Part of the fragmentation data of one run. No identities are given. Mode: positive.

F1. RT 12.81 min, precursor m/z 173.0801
INTENSE (over 20%): 173.0817
MODERATE (5 to 20%): 87.0433	112.0906	130.0620	133.1078	133.9284
FAINT (up to 5%): 128.1407

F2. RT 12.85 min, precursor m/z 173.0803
INTENSE (over 20%): 173.0809
MODERATE (5 to 20%): 171.1069
FAINT (up to 5%): 104.9876	125.0994	130.0600	131.0806	133.9277	134.0726	154.9356	157.0624

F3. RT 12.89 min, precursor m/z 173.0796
INTENSE (over 20%): 173.0808
MODERATE (5 to 20%): 133.9293	151.9432
FAINT (up to 5%): 158.0889

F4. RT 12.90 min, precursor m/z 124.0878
INTENSE (over 20%): 124.0879
FAINT (up to 5%): 97.0442

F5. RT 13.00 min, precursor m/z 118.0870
INTENSE (over 20%): 118.0885
MODERATE (5 to 20%): 101.0589

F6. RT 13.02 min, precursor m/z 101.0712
INTENSE (over 20%): 101.0718
MODERATE (5 to 20%): 100.0779
FAINT (up to 5%): 101.0133

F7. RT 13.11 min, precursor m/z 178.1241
INTENSE (over 20%): 178.1249
MODERATE (5 to 20%): 104.0502	119.0463	135.0925	161.0991

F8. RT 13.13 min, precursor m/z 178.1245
INTENSE (over 20%): 119.0514	178.1262
MODERATE (5 to 20%): 161.1086
FAINT (up to 5%): 91.0566	153.9372

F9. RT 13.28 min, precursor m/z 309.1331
INTENSE (over 20%): 309.1331
MODERATE (5 to 20%): 86.0970	175.0402	176.0699	184.8739	199.1281	235.1941	253.1443	264.2467	270.2741	284.9967	307.1272	307.2002

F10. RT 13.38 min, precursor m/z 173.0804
INTENSE (over 20%): 173.0796
MODERATE (5 to 20%): 89.8730	130.0620	139.1093

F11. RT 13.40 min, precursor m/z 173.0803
INTENSE (over 20%): 173.0804
MODERATE (5 to 20%): 87.0529	130.0642	145.0837

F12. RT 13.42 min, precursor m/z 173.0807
INTENSE (over 20%): 173.0781
MODERATE (5 to 20%): 130.0639	151.9466	155.0839

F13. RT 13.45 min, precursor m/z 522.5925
INTENSE (over 20%): 522.5931
MODERATE (5 to 20%): 124.0833	226.9477	296.3280
FAINT (up to 5%): 162.0505	218.0965	226.2522	238.0909	254.2816	282.3171	322.9678	325.0193	326.1572	356.9277	480.9810	492.5534	500.9628	520.3753

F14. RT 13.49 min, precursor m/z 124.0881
INTENSE (over 20%): 124.0876
FAINT (up to 5%): 83.0632

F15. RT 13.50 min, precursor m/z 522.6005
INTENSE (over 20%): 522.5995
MODERATE (5 to 20%): 254.2890	282.3191	493.5503
FAINT (up to 5%): 118.0716	128.0873	158.9673	175.0349	218.9184	219.9120	226.9570	248.7880	264.2723	269.3034	283.3282	286.3083	330.8493	492.5564

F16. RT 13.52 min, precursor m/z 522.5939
INTENSE (over 20%): 522.5978
MODERATE (5 to 20%): 254.2881	282.3144
FAINT (up to 5%): 101.0716	168.9864	175.0375	190.8989	247.0501	255.2866	281.2944	287.9920	330.8371	348.2909	380.4239	492.5429	493.5475	502.1051	506.5019

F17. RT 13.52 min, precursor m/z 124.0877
INTENSE (over 20%): 124.0875
FAINT (up to 5%): 84.0824

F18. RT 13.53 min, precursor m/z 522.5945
INTENSE (over 20%): 522.5977
MODERATE (5 to 20%): 226.9549	254.2903	282.3200	492.5546
FAINT (up to 5%): 90.9771	134.0220	171.9375	203.9092	264.2685	270.9747	370.4185	411.2740	463.2353	464.3332	501.2979	519.5112	520.5100

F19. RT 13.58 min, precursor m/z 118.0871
INTENSE (over 20%): 117.9796	118.0859
MODERATE (5 to 20%): 116.9715	117.9561	118.1233

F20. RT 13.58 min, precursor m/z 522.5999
INTENSE (over 20%): 522.6003
MODERATE (5 to 20%): 254.2866	282.3202
FAINT (up to 5%): 146.8455	190.8973	208.9086	252.8809	268.3121	270.3185	283.3175	320.8719	339.3919	442.8083	478.5331	481.0320	502.8559	516.2800	519.5601

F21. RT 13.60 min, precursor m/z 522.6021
INTENSE (over 20%): 522.5977
MODERATE (5 to 20%): 254.2867	282.3173	492.5383
FAINT (up to 5%): 124.0928	184.8907	220.2005	233.0218	255.2857	268.3042	283.3134	304.8342	313.0078	390.7930	464.1596	479.0149	520.4970	520.5887

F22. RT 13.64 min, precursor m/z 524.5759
INTENSE (over 20%): 254.2902	282.3180	522.5999	524.5729
MODERATE (5 to 20%): 492.5582
FAINT (up to 5%): 162.9980	184.8685	190.8951	295.1488	450.5153

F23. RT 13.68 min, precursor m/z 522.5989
INTENSE (over 20%): 282.3204	522.5978
MODERATE (5 to 20%): 254.2879
FAINT (up to 5%): 118.0720	205.0370	247.0008	255.2930	268.2977	283.3218	383.0231	386.0511	413.7592	453.2053	465.2527	479.5492	493.5511	520.5086	520.5820

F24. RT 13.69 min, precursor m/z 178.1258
INTENSE (over 20%): 178.1250
MODERATE (5 to 20%): 93.0713	97.0794	119.0511	122.0759	134.9850	135.9265	146.0113	147.0918
FAINT (up to 5%): 111.0532

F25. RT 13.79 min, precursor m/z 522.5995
INTENSE (over 20%): 522.5963
MODERATE (5 to 20%): 254.2830	268.3057	282.3190
FAINT (up to 5%): 80.9466	123.0411	132.9882	218.9216	255.2861	316.2041	324.3669	330.8593	353.0988	399.0486	428.9369	492.5468	492.5939	512.3552

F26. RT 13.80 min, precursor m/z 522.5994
INTENSE (over 20%): 522.6006
MODERATE (5 to 20%): 254.2848	282.3196
FAINT (up to 5%): 152.9956	216.9317	226.9232	241.2836	255.2926	256.2540	283.3227	308.2443	374.4442	395.9874	492.5538	493.5455	519.2831	520.1440	520.5890

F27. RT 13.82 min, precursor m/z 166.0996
INTENSE (over 20%): 166.0983
MODERATE (5 to 20%): 83.0583	118.9716	120.0811	124.0871	125.0717	137.0768

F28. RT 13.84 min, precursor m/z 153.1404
INTENSE (over 20%): 153.1406
FAINT (up to 5%): 136.1077

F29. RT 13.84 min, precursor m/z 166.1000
INTENSE (over 20%): 124.0875	166.0992
MODERATE (5 to 20%): 84.0455	121.9707	123.0528	125.0788	147.0977	148.0864	149.0937

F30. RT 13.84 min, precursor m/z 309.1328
INTENSE (over 20%): 309.1337
MODERATE (5 to 20%): 175.0324	185.8880	201.1133	226.9612	244.0697	249.1464	269.1226	307.1678	307.1986

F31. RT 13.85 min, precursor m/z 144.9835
INTENSE (over 20%): 121.9670	144.9849
MODERATE (5 to 20%): 103.9611	104.0458	117.9796	123.9667	131.9633
FAINT (up to 5%): 85.0378	122.9731	128.0444

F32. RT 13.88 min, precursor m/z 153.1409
INTENSE (over 20%): 153.1399
MODERATE (5 to 20%): 94.0627	111.0964	136.0779
FAINT (up to 5%): 151.0917

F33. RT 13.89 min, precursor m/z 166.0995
INTENSE (over 20%): 80.9481	124.0900	166.0995
MODERATE (5 to 20%): 76.9228	83.0603	85.0564	115.9622	120.0805	125.0698	125.0901	148.0875	150.1091

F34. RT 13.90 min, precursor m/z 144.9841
INTENSE (over 20%): 121.9677	144.9840
MODERATE (5 to 20%): 85.0389	123.9675	131.9649	133.9592
FAINT (up to 5%): 104.0489	122.9656	127.9803	128.9657

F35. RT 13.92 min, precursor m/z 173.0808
INTENSE (over 20%): 173.0798
MODERATE (5 to 20%): 127.0863	130.0648

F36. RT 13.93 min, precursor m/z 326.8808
INTENSE (over 20%): 90.9772	158.9627
MODERATE (5 to 20%): 124.0864	135.0031	163.0124	186.2198	190.9092	192.8701	239.8687	251.9081	256.8920	258.8872	260.9690	261.8950	281.8969	282.8960	284.8179	302.9328

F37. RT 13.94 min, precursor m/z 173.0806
INTENSE (over 20%): 173.0796
MODERATE (5 to 20%): 112.0803	130.0724
FAINT (up to 5%): 87.0894	130.1472

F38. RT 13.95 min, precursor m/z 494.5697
INTENSE (over 20%): 494.5701
FAINT (up to 5%): 96.0162	149.1240	153.9856	158.9625	185.8930	198.2219	207.0265	282.3230	298.9699	309.1248	330.0683	361.7990	362.9289	404.6809	425.0301	425.2717	492.4880

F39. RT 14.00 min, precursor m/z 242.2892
INTENSE (over 20%): 107.9657	175.0322	242.2878
MODERATE (5 to 20%): 90.9741	158.9577	159.0969	172.9848	176.0463	187.0973	202.1167
FAINT (up to 5%): 186.1057

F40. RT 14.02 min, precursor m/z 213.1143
INTENSE (over 20%): 213.1138
MODERATE (5 to 20%): 107.0839	130.0874	172.0896	195.0954	195.1334

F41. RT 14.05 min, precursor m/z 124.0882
INTENSE (over 20%): 124.0883
FAINT (up to 5%): 83.0607	106.0668	107.0621

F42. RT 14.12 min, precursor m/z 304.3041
INTENSE (over 20%): 75.1021	91.0542	101.0724	133.9514	135.0035	151.0196	168.0358	170.0296	176.1775

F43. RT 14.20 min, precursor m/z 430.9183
INTENSE (over 20%): 226.9554
MODERATE (5 to 20%): 80.9488	90.9774	158.9647	184.9693	203.2572	269.9866	294.9451	302.9936	308.8915	360.9907	388.0024	388.8518	397.7888	405.9658	415.0137	428.2988	429.3018

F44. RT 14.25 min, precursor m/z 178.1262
INTENSE (over 20%): 178.1243
MODERATE (5 to 20%): 119.0569	135.9258	137.9267	153.9411

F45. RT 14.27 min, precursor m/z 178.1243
INTENSE (over 20%): 178.1261
MODERATE (5 to 20%): 111.0956	119.0505	120.0060	120.0514	173.9453
FAINT (up to 5%): 137.1055

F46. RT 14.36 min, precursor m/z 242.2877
INTENSE (over 20%): 107.9659	242.2893
MODERATE (5 to 20%): 158.9651	174.0581	199.1234	202.1376

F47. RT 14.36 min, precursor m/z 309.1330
INTENSE (over 20%): 175.0416	309.1341
MODERATE (5 to 20%): 90.9781	106.9483	120.0816	207.1748	243.9411	252.8772	267.0625	283.8699	304.0541

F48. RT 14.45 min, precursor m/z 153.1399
INTENSE (over 20%): 153.1407
MODERATE (5 to 20%): 109.0561	123.0897	124.0879	136.0895

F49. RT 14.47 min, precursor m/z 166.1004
INTENSE (over 20%): 124.0871	166.1003
MODERATE (5 to 20%): 80.9449	81.0394	86.0811	98.9212	110.8433	111.1472	125.0828	126.0837	139.1353	148.0777
FAINT (up to 5%): 148.1135

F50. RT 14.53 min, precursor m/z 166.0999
INTENSE (over 20%): 124.0877	125.0817	148.0887	166.0986
MODERATE (5 to 20%): 83.0589	84.0627	119.0736	126.0884	126.1137	149.0818
FAINT (up to 5%): 80.9364

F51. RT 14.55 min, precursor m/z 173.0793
INTENSE (over 20%): 173.0780
MODERATE (5 to 20%): 126.1307	134.0764	145.0854	158.0694

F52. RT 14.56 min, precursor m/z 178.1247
INTENSE (over 20%): 178.1252
MODERATE (5 to 20%): 91.0537	119.0499	135.0943	137.1190	147.0952
FAINT (up to 5%): 92.0589	136.0840	162.1049

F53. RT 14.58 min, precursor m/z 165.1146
INTENSE (over 20%): 165.1156
MODERATE (5 to 20%): 124.0862	147.0934	148.0898	150.1209
FAINT (up to 5%): 83.0573	96.0815	121.9707	126.0692	136.1029

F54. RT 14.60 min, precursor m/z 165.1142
INTENSE (over 20%): 124.0864	165.1156
MODERATE (5 to 20%): 123.0888	125.0850	147.0945	148.0866	149.0787
FAINT (up to 5%): 83.0574	122.0710

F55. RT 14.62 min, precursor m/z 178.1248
INTENSE (over 20%): 119.0514	178.1250
FAINT (up to 5%): 91.0535	120.0505	120.0859	136.0821	162.0911

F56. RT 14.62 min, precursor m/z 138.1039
INTENSE (over 20%): 138.1043
FAINT (up to 5%): 108.0651	123.0790

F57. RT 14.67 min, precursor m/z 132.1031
INTENSE (over 20%): 86.0963	97.0097	106.0169	111.0199	115.9679	116.9712	132.1046
MODERATE (5 to 20%): 88.0019	92.9496	94.9443	112.0174	119.0228	120.0269	121.9647

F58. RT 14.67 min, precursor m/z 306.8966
INTENSE (over 20%): 90.9767	213.2470	305.3113
MODERATE (5 to 20%): 123.1144	158.9712	202.8747	210.8885	218.9850	219.9885	224.8710	238.9153	240.9113	260.8972	262.8488	277.1527	292.8922	305.0867	305.1555

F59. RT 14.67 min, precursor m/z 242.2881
INTENSE (over 20%): 242.2855
MODERATE (5 to 20%): 90.9764	121.1028	123.1157	160.9784	175.0317	180.9798	186.0682	201.9688	227.8646
FAINT (up to 5%): 178.9516	219.9494

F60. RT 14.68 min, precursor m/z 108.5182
INTENSE (over 20%): 97.0080	98.0136
MODERATE (5 to 20%): 96.9937	99.9449

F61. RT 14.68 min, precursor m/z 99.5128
INTENSE (over 20%): 88.0040	97.0098
MODERATE (5 to 20%): 78.9983	98.0061
FAINT (up to 5%): 87.0023	88.0902	89.0024	92.9483

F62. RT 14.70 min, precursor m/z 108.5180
INTENSE (over 20%): 87.0046	97.0095
MODERATE (5 to 20%): 78.0001	86.0066	91.0097	95.0099	96.0065	100.0209	106.0129	107.0127

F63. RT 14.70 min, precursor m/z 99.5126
INTENSE (over 20%): 87.0046	88.0039	96.0086	97.0094
MODERATE (5 to 20%): 74.9369	89.0021	98.0072
FAINT (up to 5%): 77.9981	87.0449	89.9399

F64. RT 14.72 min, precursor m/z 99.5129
INTENSE (over 20%): 87.0043	96.0087	97.0092
MODERATE (5 to 20%): 88.0037	98.0064
FAINT (up to 5%): 74.9353	79.0008	79.0132	79.9978	95.0119

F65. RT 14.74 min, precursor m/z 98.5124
INTENSE (over 20%): 87.0040	96.0086	97.0086
MODERATE (5 to 20%): 74.9365	88.0057	88.0233	92.9461	95.0114	96.9868
FAINT (up to 5%): 95.9085	96.1182

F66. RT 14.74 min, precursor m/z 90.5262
INTENSE (over 20%): 87.0035	88.0039	88.0222
MODERATE (5 to 20%): 79.0184	88.9997
FAINT (up to 5%): 77.9957	82.9970	87.0680	88.0474

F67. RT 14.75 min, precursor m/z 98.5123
INTENSE (over 20%): 87.0038	96.0092	97.0089
MODERATE (5 to 20%): 76.9952	77.9887	79.0627	85.9969	88.0039	95.0119
FAINT (up to 5%): 89.0082

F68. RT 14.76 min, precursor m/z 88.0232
INTENSE (over 20%): 76.9988	86.0047

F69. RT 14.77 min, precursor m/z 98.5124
INTENSE (over 20%): 87.0046	96.0091	97.0097
MODERATE (5 to 20%): 78.0062	86.0062	86.9841	87.0848	88.0004	95.0112	96.1339

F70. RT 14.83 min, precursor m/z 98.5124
INTENSE (over 20%): 87.0040	96.0094
MODERATE (5 to 20%): 77.9986	86.0072	95.0120
FAINT (up to 5%): 88.0058

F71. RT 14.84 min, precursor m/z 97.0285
INTENSE (over 20%): 86.0076	87.0039
MODERATE (5 to 20%): 77.9967	87.0438	91.9416	94.0134

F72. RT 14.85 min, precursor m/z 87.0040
INTENSE (over 20%): 74.9760	80.0116	87.0070

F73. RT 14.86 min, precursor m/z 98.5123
INTENSE (over 20%): 87.0041	96.0095
MODERATE (5 to 20%): 86.0051	95.0119
FAINT (up to 5%): 90.9477	97.0089

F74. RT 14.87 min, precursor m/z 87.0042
INTENSE (over 20%): 78.0127	80.0115	84.0148	85.0050

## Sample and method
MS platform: maXis
Run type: blank
Dataset: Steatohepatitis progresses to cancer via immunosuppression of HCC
